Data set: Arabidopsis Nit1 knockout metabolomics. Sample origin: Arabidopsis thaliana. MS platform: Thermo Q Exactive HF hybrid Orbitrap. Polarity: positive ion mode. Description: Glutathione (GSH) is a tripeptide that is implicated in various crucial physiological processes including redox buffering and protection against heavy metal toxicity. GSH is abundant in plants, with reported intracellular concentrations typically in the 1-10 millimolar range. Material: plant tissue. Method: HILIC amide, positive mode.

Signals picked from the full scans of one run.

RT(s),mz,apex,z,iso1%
301,218.1034,1.2e6,-,-
301,116.0707,6.3e6,-,-
301,479.0794,4.5e6,1,22
302,206.0511,6.7e6,1,8
302,496.1060,6.3e6,1,20
302,319.1450,1.4e6,1,22
302,130.0500,8.9e6,-,-
302,513.1332,2.1e6,-,-
302,474.2339,5.6e6,1,24
302,373.1286,2.0e6,1,27
302,108.1321,1.2e6,-,-
303,100.0760,8.8e6,-,-
303,199.1888,1.4e6,-,-
305,70.0653,8.9e6,-,-
305,140.0707,8.4e6,1,8
305,175.1153,4.5e6,1,9
305,162.0947,2.4e6,-,-
305,105.1104,8.4e6,-,-
305,132.0478,4.1e6,1,4
305,302.1965,2.9e6,1,14
305,322.1392,1.3e6,1,13
305,417.1410,1.2e6,-,-
306,70.0653,8.9e6,-,-
306,579.1713,3.7e6,1,27
306,208.0827,1.7e6,-,-
307,116.0707,8.5e6,1,7
307,342.1163,7.7e6,1,14
307,254.0848,6.3e6,1,12
307,416.1377,5.8e6,-,-
307,105.1105,4.6e6,-,-
307,176.1106,3.0e6,-,-
307,639.2613,2.4e6,-,-
307,196.0462,5.5e6,1,8
307,358.0901,1.7e6,-,-
307,159.0784,1.4e6,-,-
307,84.2883,1.3e6,-,-
308,454.1711,1.8e6,1,27
309,384.1513,1.1e7,1,16
309,100.0758,8.9e6,-,-
309,353.1712,5.2e6,1,20
309,124.1122,2.0e6,-,-
309,379.2077,1.9e6,1,19
309,204.0874,1.5e6,-,-
309,481.1347,1.2e6,-,-
310,423.1800,7.6e6,1,17
310,272.1131,7.5e6,-,-
310,293.1168,3.2e6,1,9
310,308.1327,1.5e6,1,21
311,506.1661,3.5e6,1,26
311,303.1272,2.4e6,1,13
311,325.1761,1.5e6,1,25
311,212.1130,1.3e6,-,-
311,153.1275,6.1e6,-,-
311,88.0758,3.7e6,-,-
311,326.1237,1.7e6,1,18
311,319.1362,1.6e6,-,-
311,117.0574,1.2e6,-,-
311,520.3403,1.2e6,-,-
312,112.0758,3.7e6,-,-
312,73.0649,2.0e6,-,-
312,457.2072,3.6e6,1,22
312,135.1016,2.6e6,-,-
312,191.1432,3.6e6,1,15
312,209.1539,2.6e6,1,11
312,133.1013,2.1e6,1,12
312,474.2339,1.9e6,1,22
312,420.2231,1.4e6,1,26
312,275.1104,1.3e6,-,-
312,137.0962,1.2e6,-,-
313,297.1547,3.3e6,-,-
313,73.0649,2.8e6,-,-
313,284.1342,1.8e6,1,12
313,518.3247,1.7e6,1,32
313,525.3637,1.3e6,1,30
313,85.0285,2.0e6,1,6
313,117.0574,1.9e6,-,-
314,162.0550,8.6e6,1,17
314,102.1278,4.2e6,-,-
314,97.0285,1.5e6,-,-
314,213.0365,8.3e6,-,-
314,96.0445,2.9e6,-,-
314,145.0496,2.2e6,-,-
314,166.0725,2.1e6,-,-
314,252.0902,2.1e6,1,10
315,271.1583,1.5e6,-,-
315,372.2021,1.4e6,1,28
315,127.0391,1.3e6,-,-
315,558.1910,2.7e6,1,31
315,381.1119,1.5e6,1,24
316,206.0511,9.5e6,1,8
316,496.1059,9.5e6,1,24
316,205.0432,6.5e6,-,-
316,479.0793,5.7e6,1,23
316,117.0574,4.6e6,1,8
316,513.1328,3.5e6,1,20
316,177.0482,3.3e6,1,11
316,319.1447,2.3e6,1,19
316,147.0554,2.0e6,-,-
316,189.0482,1.5e6,-,-
316,99.7784,1.4e6,-,-
316,368.2282,5.1e6,1,17
317,383.2179,1.4e6,1,20
317,351.2017,1.3e6,1,18
317,118.0322,5.7e6,1,7
317,448.1817,1.6e6,1,22
318,162.0948,7.8e6,1,8
318,96.0443,4.6e6,1,8
318,324.1478,3.1e6,1,16
318,538.1926,1.7e6,1,27
318,520.3404,1.3e6,1,30
318,402.1219,6.5e6,1,20
318,240.0691,6.3e6,1,11
318,96.0445,5.9e6,1,7
318,118.0322,7.6e6,1,5
318,102.1279,3.7e6,-,-
318,66.1156,2.4e6,-,-
318,68.1296,1.9e6,-,-
319,169.2572,7.6e6,1,5
319,84.1261,1.2e6,-,-
319,208.0827,5.3e6,1,5
319,370.1357,4.0e6,1,13
319,346.1500,3.4e6,1,15
319,135.1017,3.2e6,-,-
319,558.2815,3.0e6,1,28
319,807.3452,2.4e6,1,35
319,518.3246,2.3e6,1,34
319,496.3403,2.0e6,1,31
319,342.2126,1.7e6,-,-
319,350.1271,1.6e6,1,17
320,294.0975,5.0e6,1,14
320,513.1209,2.9e6,1,22
321,88.0758,8.3e6,-,-
321,76.0758,2.9e6,-,-
321,101.0599,2.3e6,-,-
321,225.1487,1.9e6,1,14
321,175.1483,1.7e6,1,17
321,298.1500,8.5e6,1,12
321,88.0507,6.7e6,1,2
321,464.2132,4.9e6,1,20
321,319.1369,2.7e6,-,-
321,116.0707,1.9e6,-,-
321,303.1055,1.9e6,-,-
321,474.2341,1.6e6,1,20
321,354.1552,1.6e6,1,15
321,181.1224,1.3e6,-,-
322,100.0758,8.9e6,-,-
322,99.0554,4.5e6,-,-
322,102.1279,3.7e6,-,-
322,138.0915,1.0e7,1,12
322,141.0005,2.0e6,-,-
323,134.0813,3.9e6,1,7
323,510.3559,6.1e6,1,27
323,118.0652,2.7e6,-,-
323,81.0448,2.4e6,-,-
323,232.1295,3.2e6,-,-
324,101.0599,2.1e6,-,-
324,316.1393,1.5e6,-,-
324,234.1240,1.3e6,1,9
324,90.0915,9.4e6,1,5
324,310.1474,6.4e6,1,16
324,91.0543,2.7e6,-,-
324,174.0552,2.1e6,-,-
324,247.0749,1.7e6,-,-
325,191.0487,3.4e6,-,-
325,163.0867,1.3e6,-,-
325,307.1767,2.0e6,-,-
326,147.0442,4.5e6,1,11
326,89.5282,4.5e6,-,-
326,363.0689,4.4e6,1,16
326,531.1287,3.5e6,1,24
326,379.0431,2.7e6,1,18
326,119.0493,2.6e6,-,-
326,703.1491,1.6e6,1,29
326,130.0500,7.4e6,-,-
326,89.5264,6.6e6,-,-
326,175.0392,6.5e6,1,11
326,340.0790,3.0e6,-,-
326,225.0760,2.0e6,-,-
326,154.0863,1.9e6,1,9
326,807.3446,1.2e6,1,48
327,100.0759,8.0e6,-,-
327,127.1231,2.0e6,-,-
327,499.1055,3.7e6,1,19
327,399.1402,2.7e6,1,22
327,366.1777,1.8e6,-,-
327,482.0787,1.7e6,1,18
328,270.1550,7.8e6,1,10
328,253.1284,5.6e6,1,14
328,126.0663,1.9e6,-,-
328,120.0657,1.4e6,-,-
328,161.0996,1.2e6,-,-
328,70.0653,7.6e6,-,-
328,116.1071,1.4e6,-,-
329,74.0714,1.8e6,-,-
330,428.2316,8.1e6,1,18
330,344.1166,7.1e6,1,17
330,647.2718,3.0e6,1,47
330,340.1971,2.7e6,1,20
330,436.0766,2.3e6,-,-
330,441.1000,1.5e6,-,-
330,176.0564,1.1e7,-,-
330,146.0635,6.8e6,-,-
330,96.0809,6.2e6,-,-
330,453.1034,5.3e6,1,15
330,245.1498,3.9e6,-,-
330,407.2028,3.0e6,-,-
330,610.2133,1.9e6,-,-
330,252.0869,1.5e6,-,-
331,544.2757,6.6e6,1,25
331,352.1970,5.0e6,-,-
331,368.1918,2.1e6,-,-
331,339.0715,1.7e6,-,-
331,476.2133,1.3e6,-,-
331,87.8495,1.4e6,-,-
332,148.0792,6.2e6,-,-
332,428.1912,2.2e6,-,-
332,301.1583,2.1e6,-,-
332,310.1322,1.9e6,-,-
332,87.0741,1.6e6,-,-
332,90.0825,1.2e6,-,-
333,88.0723,1.0e7,-,-
333,191.1432,6.7e6,-,-
333,517.2032,6.4e6,1,25
333,358.1499,3.3e6,1,23
333,338.1237,1.5e6,-,-
333,159.0514,5.1e6,-,-
333,131.0947,1.4e6,-,-
333,116.0455,1.3e6,-,-
334,88.0726,1.1e7,-,-
334,322.1686,1.2e6,-,-
334,88.0809,3.2e6,-,-
334,231.1342,2.8e6,-,-
334,89.0938,1.9e6,-,-
334,87.8493,1.8e6,-,-
334,88.3031,1.8e6,-,-
334,87.0748,1.8e6,-,-
334,318.2027,1.7e6,-,-
334,424.2184,1.6e6,-,-
334,328.1604,1.5e6,-,-
334,438.1795,1.2e6,-,-
335,362.1448,6.8e6,1,22
335,88.0911,4.2e6,-,-
335,382.1712,2.2e6,-,-
335,129.1023,3.3e6,-,-
335,461.1446,1.5e6,1,17
335,301.1396,1.5e6,-,-
335,178.0500,1.5e6,-,-
336,113.0234,5.4e6,-,-
336,466.2932,4.1e6,1,28
336,275.0764,4.0e6,1,13
336,310.1862,2.3e6,1,10
336,406.1711,2.2e6,1,29
336,374.0763,6.6e6,1,13
336,212.0234,3.8e6,-,-
336,469.2186,1.5e6,-,-
336,303.0844,1.3e6,-,-
337,219.1528,7.0e6,1,10
337,229.1073,4.3e6,1,12
337,145.0496,2.9e6,1,8
337,118.0652,2.1e6,-,-
337,85.0285,2.0e6,-,-
338,287.1103,3.3e6,1,14
338,491.1664,2.8e6,1,25
338,479.1892,1.8e6,1,26
338,422.2025,1.5e6,1,23
338,112.0757,1.4e6,-,-
338,424.2183,1.3e6,1,19
338,179.0738,2.9e6,-,-
338,161.0632,2.4e6,1,8
338,190.1440,1.3e6,-,-
339,312.1292,7.1e6,1,15
339,156.1133,6.0e6,1,6
339,444.2445,2.1e6,1,17
339,495.1839,1.9e6,1,21
339,490.2288,7.3e6,1,23
339,568.2507,5.3e6,1,31
339,584.2466,4.9e6,1,23
339,207.1382,2.8e6,1,16
339,120.1020,2.2e6,-,-
339,268.1039,2.0e6,-,-
339,113.0477,1.6e6,-,-
339,452.1300,1.6e6,1,22
339,430.1567,1.4e6,1,19
339,345.1295,1.3e6,1,17
340,517.2034,6.1e6,1,23
341,127.0867,3.1e6,1,6
341,119.0162,1.9e6,-,-
341,318.1551,2.3e6,1,14
341,502.2653,1.3e6,1,23
341,191.1432,8.1e6,1,11
341,439.1966,6.7e6,1,25
341,208.0640,4.9e6,1,7
341,474.2338,4.0e6,1,29
341,74.0601,3.7e6,-,-
341,237.1123,3.0e6,1,12
341,133.1013,2.6e6,1,10
341,137.0962,1.9e6,1,11
341,614.2452,1.8e6,1,35
341,421.1861,1.7e6,1,19
342,473.2021,2.8e6,1,28
342,225.1487,2.1e6,1,14
342,276.1267,5.2e6,1,12
343,100.0758,7.8e6,-,-
343,163.0400,3.6e6,-,-
343,294.1008,2.5e6,-,-
343,358.1497,2.3e6,-,-
343,250.1288,2.1e6,1,17
343,87.0264,1.9e6,-,-
343,309.0829,1.8e6,-,-
343,212.0590,1.5e6,-,-
343,275.1425,1.5e6,-,-
343,133.0511,1.2e6,-,-
343,175.1484,1.2e6,-,-
344,616.0861,6.7e6,1,23
344,422.0611,2.8e6,1,19
344,147.0766,1.6e6,-,-
344,114.0373,4.5e6,1,7
344,82.0652,2.6e6,-,-
344,130.0686,1.9e6,-,-
344,81.0216,1.3e6,-,-
344,85.5241,1.2e6,-,-
345,112.0506,6.2e6,-,-
345,209.1538,3.8e6,1,14
345,192.0655,1.2e6,-,-
345,100.0758,8.0e6,-,-
345,492.2449,1.3e6,1,24
346,113.0710,9.1e6,1,6
346,119.0163,5.6e6,1,5
346,422.1661,2.2e6,1,25
346,573.4882,3.7e6,1,55
346,272.1131,3.0e6,1,16
346,850.5448,1.6e6,1,51
346,116.1071,1.2e6,-,-
346,302.1237,2.1e6,1,13
346,119.0492,1.8e6,-,-
347,147.0442,7.0e6,1,8
347,363.0690,4.6e6,-,-
347,625.1769,3.8e6,1,31
347,631.2769,3.7e6,1,42
347,91.0543,3.4e6,1,5
347,492.2082,2.4e6,1,25
347,235.1190,1.6e6,-,-
347,339.0713,1.6e6,-,-
347,355.1179,1.4e6,1,20
347,133.0800,1.4e6,-,-
348,388.1605,5.3e6,1,20
348,323.0765,1.3e6,-,-
349,91.0543,2.7e6,-,-
349,575.5040,2.6e6,1,39
349,343.0886,2.4e6,-,-
349,340.0794,2.3e6,-,-
349,379.0429,2.3e6,-,-
349,351.1554,1.6e6,-,-
349,703.1487,1.4e6,1,44
349,490.2287,6.9e6,1,32
349,130.0500,6.6e6,-,-
349,205.1228,2.6e6,1,13
349,384.1656,2.4e6,1,19
350,265.1185,7.8e6,1,15
350,381.2024,4.1e6,1,22
350,305.1499,3.2e6,1,23
350,84.0445,1.8e6,-,-
350,144.0656,3.2e6,1,8
350,152.0741,1.9e6,-,-
350,226.1077,1.2e6,-,-
350,161.0922,1.0e7,1,7
350,338.1237,2.8e6,1,14
350,500.1766,2.3e6,-,-
350,102.0914,1.5e6,-,-
351,422.2025,2.5e6,1,17
351,84.0445,1.8e6,-,-
351,112.0758,1.5e6,-,-
351,180.0868,1.5e6,-,-
351,366.1762,1.4e6,-,-
352,126.0663,1.0e7,-,-
352,471.1982,5.6e6,1,25
352,298.1499,2.3e6,1,15
352,305.0870,1.9e6,-,-
352,409.1109,1.5e6,1,18
352,172.1193,5.9e6,1,7
352,156.1133,4.5e6,-,-
352,633.2925,3.2e6,1,37
352,501.1873,3.0e6,1,30
352,116.0707,1.7e6,-,-
352,104.1071,1.7e6,-,-
352,471.1773,1.4e6,1,33
353,130.0976,2.6e6,-,-
353,134.0634,2.2e6,-,-
353,210.1351,1.8e6,-,-
353,314.0919,1.7e6,1,11
353,241.0821,1.3e6,1,11
353,172.0969,1.1e7,1,8
353,100.0758,8.7e6,-,-
354,102.0915,2.7e6,-,-
354,170.1177,1.4e6,1,11
354,165.0945,6.3e6,1,8
354,327.1475,3.0e6,1,13
354,102.1279,2.0e6,1,9
355,374.1449,6.1e6,1,18
355,552.2081,3.3e6,1,32
